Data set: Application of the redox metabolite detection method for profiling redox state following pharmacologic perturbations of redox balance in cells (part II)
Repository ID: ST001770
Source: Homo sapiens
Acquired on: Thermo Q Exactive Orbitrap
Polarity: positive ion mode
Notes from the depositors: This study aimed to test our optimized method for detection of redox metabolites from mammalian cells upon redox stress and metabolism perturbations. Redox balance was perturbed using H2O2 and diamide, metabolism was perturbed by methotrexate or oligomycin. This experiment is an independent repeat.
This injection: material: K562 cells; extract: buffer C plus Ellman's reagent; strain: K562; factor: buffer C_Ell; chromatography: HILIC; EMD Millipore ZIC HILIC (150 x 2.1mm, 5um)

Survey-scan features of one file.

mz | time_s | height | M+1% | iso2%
158.165 | 520 | 6.0e5 | - | -
118.079 | 520 | 3.5e5 | - | -
71.072 | 520 | 1.8e5 | - | -
98.984 | 522 | 4.2e5 | - | -
277.083 | 524 | 6.0e5 | - | -
115.069 | 524 | 5.1e5 | - | -
86.096 | 524 | 3.5e5 | - | -
646.281 | 526 | 9.8e5 | - | -
258.219 | 526 | 9.7e5 | - | -
666.130 | 526 | 8.2e5 | - | -
249.155 | 526 | 4.0e5 | - | -
102.128 | 526 | 3.3e5 | - | -
72.055 | 528 | 7.8e5 | - | -
486.220 | 528 | 4.9e5 | - | -
264.143 | 528 | 3.8e5 | - | -
87.079 | 530 | 6.9e5 | - | -
87.055 | 530 | 5.5e5 | - | -
133.062 | 530 | 4.9e5 | - | -
134.077 | 533 | 5.3e5 | - | -
83.060 | 535 | 6.1e5 | - | -
405.208 | 535 | 3.3e5 | - | -
309.128 | 537 | 1.0e6 | - | -
950.821 | 537 | 8.9e5 | - | -
213.098 | 537 | 8.9e5 | - | -
156.071 | 537 | 6.3e5 | - | -
118.079 | 537 | 6.0e5 | - | -
178.058 | 537 | 5.8e5 | - | -
319.038 | 537 | 4.6e5 | - | -
163.060 | 537 | 4.3e5 | - | -
135.101 | 537 | 4.3e5 | - | -
214.090 | 537 | 4.1e5 | - | -
97.991 | 537 | 1.7e5 | - | -
308.217 | 537 | 1.0e5 | - | -
391.101 | 539 | 8.6e5 | - | -
234.076 | 539 | 7.5e5 | - | -
298.115 | 539 | 7.0e5 | - | -
116.070 | 539 | 7.0e5 | - | -
237.107 | 539 | 5.8e5 | - | -
371.041 | 539 | 4.9e5 | - | -
214.032 | 539 | 4.6e5 | - | -
